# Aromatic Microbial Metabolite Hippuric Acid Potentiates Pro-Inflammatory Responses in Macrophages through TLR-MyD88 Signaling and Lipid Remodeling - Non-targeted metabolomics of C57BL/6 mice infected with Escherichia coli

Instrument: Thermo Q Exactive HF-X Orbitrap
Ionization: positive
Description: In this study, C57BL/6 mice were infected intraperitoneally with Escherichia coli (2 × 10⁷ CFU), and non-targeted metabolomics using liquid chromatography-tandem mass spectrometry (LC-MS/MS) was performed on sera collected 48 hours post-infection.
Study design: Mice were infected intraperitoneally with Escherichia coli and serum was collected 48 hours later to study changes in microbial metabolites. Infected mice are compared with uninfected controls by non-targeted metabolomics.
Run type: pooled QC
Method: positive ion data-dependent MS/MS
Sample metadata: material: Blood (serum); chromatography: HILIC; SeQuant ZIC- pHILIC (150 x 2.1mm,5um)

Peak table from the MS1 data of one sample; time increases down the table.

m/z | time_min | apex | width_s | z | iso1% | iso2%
625.1635 | 10.96 | 3.3e5 | 7 | - | - | -
193.9983 | 10.97 | 6.5e6 | 4 | - | - | -
276.1559 | 10.97 | 1.9e6 | 10 | 1 | 11 | -
304.1620 | 10.99 | 3.2e6 | 10 | 1 | 12 | -
278.5730 | 10.99 | 4.6e5 | 8 | 2 | 28 | -
152.5848 | 11.00 | 5.3e5 | 11 | - | - | -
76.0759 | 11.00 | 3.9e5 | 17 | - | - | -
740.9497 | 11.00 | 3.2e5 | 15 | - | - | -
74.0966 | 11.03 | 2.2e6 | 155 | 1 | 5 | -
59.0607 | 11.04 | 5.7e6 | 15 | - | - | -
176.9664 | 11.06 | 6.9e5 | 9 | - | - | -
193.9918 | 11.06 | 3.1e5 | 12 | - | - | -
118.0866 | 11.09 | 5.3e6 | 5 | - | - | -
129.0185 | 11.09 | 2.6e6 | 4 | - | - | -
215.0167 | 11.09 | 2.0e6 | 8 | 1 | 8 | -
123.0407 | 11.09 | 1.1e6 | 297 | - | - | -
741.1383 | 11.09 | 3.6e5 | 10 | - | - | -
238.0926 | 11.09 | 3.4e5 | 11 | - | - | -
415.9318 | 11.09 | 3.1e5 | 37 | - | - | -
149.0237 | 11.10 | 7.3e6 | 10 | - | - | -
171.1132 | 11.10 | 4.5e6 | 5 | - | - | -
307.0076 | 11.10 | 9.4e5 | 11 | - | - | -
111.0080 | 11.10 | 8.6e5 | 11 | - | - | -
265.9810 | 11.10 | 4.8e5 | 8 | - | - | -
297.0573 | 11.10 | 4.5e5 | 10 | - | - | -
164.0673 | 11.10 | 4.3e5 | 69 | - | - | -
230.9906 | 11.10 | 3.8e5 | 11 | - | - | -
370.0986 | 11.10 | 3.6e5 | 8 | - | - | -
289.9810 | 11.12 | 3.5e6 | 10 | 1 | 9 | 37
280.9942 | 11.12 | 2.6e6 | 52 | 1 | 10 | 13
139.0030 | 11.12 | 2.1e6 | 10 | - | - | -
331.0076 | 11.12 | 2.1e6 | 11 | 1 | 13 | 40
147.0292 | 11.12 | 1.4e6 | 11 | - | - | -
424.9186 | 11.12 | 7.5e5 | 10 | - | - | -
257.9782 | 11.12 | 7.2e5 | 33 | - | - | -
290.9789 | 11.12 | 6.7e5 | 9 | - | - | -
175.0243 | 11.12 | 6.2e5 | 10 | - | - | -
256.0307 | 11.12 | 4.5e5 | 10 | - | - | -
741.0754 | 11.12 | 4.2e5 | 9 | - | - | -
465.9455 | 11.12 | 3.5e5 | 10 | - | - | -
194.0850 | 11.13 | 6.2e6 | 24 | - | - | -
193.0349 | 11.13 | 1.1e6 | 10 | - | - | -
196.0025 | 11.13 | 6.8e5 | 27 | - | - | -
584.8200 | 11.13 | 5.8e5 | 15 | 1 | 29 | 41
249.0722 | 11.13 | 5.1e5 | 8 | - | - | -
408.8555 | 11.13 | 5.0e5 | 11 | - | - | -
652.2578 | 11.13 | 5.0e5 | 9 | - | - | -
374.9053 | 11.13 | 4.6e5 | 55 | - | - | -
449.8822 | 11.13 | 3.9e5 | 13 | - | - | -
157.9889 | 11.13 | 3.6e5 | 154 | - | - | -
309.0030 | 11.13 | 3.6e5 | 10 | - | - | -
741.2005 | 11.13 | 3.5e5 | 8 | - | - | -
192.0330 | 11.13 | 3.4e5 | 16 | - | - | -
176.9672 | 11.16 | 8.8e5 | 11 | - | - | -
157.0136 | 11.16 | 4.5e5 | 10 | - | - | -
193.9931 | 11.16 | 4.3e5 | 11 | - | - | -
194.0026 | 11.16 | 3.3e5 | 15 | - | - | -
98.9845 | 11.18 | 1.2e6 | 77 | - | - | -
95.9970 | 11.18 | 3.2e5 | 14 | - | - | -
217.9983 | 11.19 | 6.1e6 | 23 | 1 | 3 | -
118.0866 | 11.19 | 5.6e6 | 3 | - | - | -
199.9877 | 11.19 | 1.3e6 | 20 | - | - | -
168.9901 | 11.19 | 9.0e5 | 8 | - | - | -
714.2814 | 11.19 | 3.6e5 | 11 | - | - | -
176.9788 | 11.19 | 3.2e5 | 13 | - | - | -
337.9350 | 11.21 | 3.7e5 | 9 | - | - | -
158.9611 | 11.22 | 1.9e6 | 48 | - | - | -
704.8643 | 11.22 | 8.4e5 | 54 | - | - | -
195.0017 | 11.22 | 6.4e5 | 36 | - | - | -
353.9390 | 11.22 | 6.0e5 | 53 | - | - | -
188.1160 | 11.23 | 8.6e5 | 8 | 2 | 20 | -
550.8696 | 11.23 | 6.2e5 | 149 | - | - | -
369.9623 | 11.25 | 6.5e5 | 28 | - | - | -
149.0237 | 11.26 | 7.2e6 | 10 | - | - | -
528.9002 | 11.26 | 3.1e6 | 99 | 1 | 5 | -
176.9680 | 11.26 | 1.1e6 | 8 | - | - | -
206.1525 | 11.26 | 7.7e5 | 13 | 2 | 24 | -
354.9400 | 11.26 | 7.6e5 | 19 | - | - | -
172.0973 | 11.26 | 3.8e5 | 105 | - | - | -
88.0759 | 11.31 | 6.1e6 | 22 | - | - | -
118.0865 | 11.31 | 5.8e6 | 12 | - | - | -
59.0607 | 11.31 | 5.2e6 | 9 | - | - | -
176.9672 | 11.31 | 9.3e5 | 17 | - | - | -
212.0895 | 11.31 | 5.9e5 | 9 | - | - | -
193.9932 | 11.31 | 4.5e5 | 14 | - | - | -
149.0237 | 11.32 | 7.4e6 | 4 | - | - | -
60.0811 | 11.32 | 9.5e5 | 5 | - | - | -
58.0655 | 11.35 | 1.1e6 | 5 | - | - | -
113.1717 | 11.35 | 4.6e5 | 11 | - | - | -
59.0607 | 11.36 | 4.8e6 | 4 | - | - | -
104.1049 | 11.39 | 1.6e6 | 9 | - | - | -
69.1375 | 11.39 | 9.6e5 | 15 | - | - | -
104.1006 | 11.39 | 7.6e5 | 7 | - | - | -
176.9674 | 11.39 | 7.2e5 | 20 | - | - | -
104.1154 | 11.40 | 1.6e6 | 4 | - | - | -
114.1607 | 11.40 | 8.1e5 | 13 | - | - | -
104.1126 | 11.40 | 7.2e5 | 8 | - | - | -
445.1207 | 11.40 | 3.8e5 | 42 | - | - | -
64.1031 | 11.40 | 3.3e5 | 14 | - | - | -
315.9423 | 11.42 | 4.5e5 | 64 | - | - | -
205.1551 | 11.42 | 3.7e5 | 13 | - | - | -
714.5622 | 11.42 | 3.6e5 | 4 | - | - | -
194.0850 | 11.43 | 6.3e6 | 16 | - | - | -
131.1182 | 11.43 | 2.0e6 | 14 | 1 | 9 | -
58.0655 | 11.43 | 2.0e6 | 13 | - | - | -
105.1043 | 11.43 | 2.0e6 | 12 | - | - | -
112.1576 | 11.43 | 1.6e6 | 13 | - | - | -
176.9680 | 11.43 | 7.7e5 | 14 | - | - | -
113.5147 | 11.43 | 3.2e5 | 16 | - | - | -
536.8859 | 11.43 | 3.0e5 | 17 | - | - | -
728.8101 | 11.45 | 3.7e5 | 19 | - | - | -
113.1542 | 11.46 | 8.1e5 | 10 | - | - | -
113.1736 | 11.46 | 7.8e5 | 8 | - | - | -
104.4167 | 11.46 | 6.1e5 | 10 | - | - | -
103.7992 | 11.46 | 5.5e5 | 7 | - | - | -
273.9178 | 11.46 | 4.3e5 | 19 | - | - | -
59.0607 | 11.47 | 4.8e6 | 7 | - | - | -
60.0811 | 11.47 | 2.5e6 | 10 | - | - | -
239.9675 | 11.47 | 7.0e5 | 55 | - | - | -
314.9444 | 11.47 | 6.1e5 | 28 | - | - | -
103.7983 | 11.47 | 5.3e5 | 15 | - | - | -
104.4175 | 11.47 | 5.3e5 | 12 | - | - | -
113.1691 | 11.47 | 4.1e5 | 16 | - | - | -
339.3455 | 11.47 | 4.0e5 | 12 | - | - | -
66.1156 | 11.47 | 3.5e5 | 15 | - | - | -
112.8139 | 11.47 | 3.1e5 | 14 | - | - | -
104.1098 | 11.49 | 1.6e6 | 15 | - | - | -
113.1672 | 11.49 | 6.7e5 | 9 | - | - | -
104.0987 | 11.50 | 1.7e6 | 8 | - | - | -
113.1612 | 11.50 | 1.7e6 | 5 | - | - | -
106.1115 | 11.50 | 1.2e6 | 14 | - | - | -
59.0733 | 11.50 | 5.7e5 | 14 | - | - | -
88.0759 | 11.52 | 6.1e6 | 20 | - | - | -
172.1336 | 11.52 | 2.6e6 | 196 | - | - | -
176.9771 | 11.52 | 5.8e5 | 3 | - | - | -
222.1129 | 11.52 | 3.7e5 | 6 | - | - | -
122.0815 | 11.53 | 5.7e6 | 30 | - | - | -
113.1661 | 11.53 | 1.3e6 | 6 | - | - | -
149.0237 | 11.55 | 7.4e6 | 6 | - | - | -
104.1105 | 11.57 | 1.8e6 | 10 | - | - | -
122.0716 | 11.59 | 5.1e5 | 22 | - | - | -
265.1122 | 11.60 | 1.2e6 | 16 | 1 | 12 | -
212.0902 | 11.60 | 6.0e5 | 24 | - | - | -
135.1019 | 11.66 | 5.5e6 | 5 | - | - | -
194.0850 | 11.69 | 5.7e6 | 7 | - | - | -
59.0607 | 11.69 | 5.7e6 | 11 | - | - | -
132.1023 | 11.69 | 1.1e6 | 292 | - | - | -
308.0915 | 11.72 | 6.6e5 | 10 | - | - | -
135.1019 | 11.73 | 5.5e6 | 7 | - | - | -
113.1076 | 11.73 | 2.4e6 | 25 | - | - | -
212.1016 | 11.73 | 5.5e5 | 53 | - | - | -
122.0815 | 11.75 | 5.9e6 | 13 | - | - | -
157.1339 | 11.75 | 9.3e5 | 18 | - | - | -
125.1077 | 11.75 | 3.3e5 | 97 | - | - | -
193.9941 | 11.75 | 3.2e5 | 13 | - | - | -
175.1446 | 11.78 | 4.6e6 | 6 | 1 | 7 | -
194.0850 | 11.79 | 5.8e6 | 7 | - | - | -
59.0607 | 11.79 | 5.7e6 | 6 | - | - | -
309.1660 | 11.79 | 4.0e5 | 17 | - | - | -
74.0966 | 11.81 | 2.0e6 | 18 | 1 | 6 | -
151.0969 | 11.81 | 1.8e6 | 22 | - | - | -
88.0759 | 11.87 | 6.1e6 | 14 | - | - | -
194.0850 | 11.87 | 5.5e6 | 3 | - | - | -
59.0607 | 11.87 | 5.4e6 | 8 | - | - | -
171.1132 | 11.87 | 4.4e6 | 41 | - | - | -
186.1605 | 11.87 | 3.2e5 | 58 | - | - | -
203.1507 | 11.88 | 2.1e6 | 3 | - | - | -
151.6259 | 11.91 | 1.1e6 | 11 | - | - | -
123.0848 | 11.91 | 3.1e5 | 176 | - | - | -
59.0607 | 11.98 | 5.0e6 | 4 | - | - | -
147.1132 | 11.98 | 2.4e6 | 13 | 1 | 6 | -
118.0866 | 12.07 | 6.0e6 | 69 | - | - | -
176.9672 | 12.07 | 6.7e5 | 36 | - | - | -
212.0896 | 12.07 | 5.9e5 | 47 | - | - | -
210.0800 | 12.07 | 3.3e5 | 192 | - | - | -
552.8461 | 12.08 | 7.9e5 | 142 | - | - | -
162.1641 | 12.13 | 1.9e6 | 13 | 2 | 16 | -
357.2501 | 12.13 | 1.2e6 | 15 | - | - | -
179.1289 | 12.14 | 1.3e6 | 13 | 2 | 25 | -
59.0607 | 12.26 | 5.1e6 | 10 | - | - | -
164.1285 | 12.26 | 4.2e5 | 16 | - | - | -
88.0759 | 12.27 | 6.1e6 | 17 | - | - | -
194.0850 | 12.27 | 5.6e6 | 17 | - | - | -
176.9673 | 12.29 | 5.5e5 | 27 | - | - | -
59.0607 | 12.35 | 5.8e6 | 4 | - | - | -
88.0759 | 12.36 | 6.2e6 | 10 | - | - | -
122.0815 | 12.36 | 6.0e6 | 36 | - | - | -
84.0810 | 12.36 | 6.2e5 | 14 | - | - | -
190.0504 | 12.36 | 4.3e5 | 190 | - | - | -
126.1029 | 12.38 | 1.6e6 | 39 | - | - | -
130.0866 | 12.38 | 1.5e6 | 16 | - | - | -
236.9385 | 12.41 | 3.0e5 | 117 | - | - | -
212.0907 | 12.44 | 5.2e5 | 13 | - | - | -
151.0969 | 12.45 | 1.6e6 | 46 | - | - | -
170.0928 | 12.46 | 6.3e6 | 14 | - | - | -
550.8823 | 12.46 | 6.6e5 | 131 | - | - | -
109.0764 | 12.48 | 5.4e5 | 60 | - | - | -
59.0607 | 12.49 | 5.3e6 | 4 | - | - | -
88.0760 | 12.52 | 6.2e6 | 15 | - | - | -
194.0851 | 12.52 | 5.9e6 | 10 | - | - | -
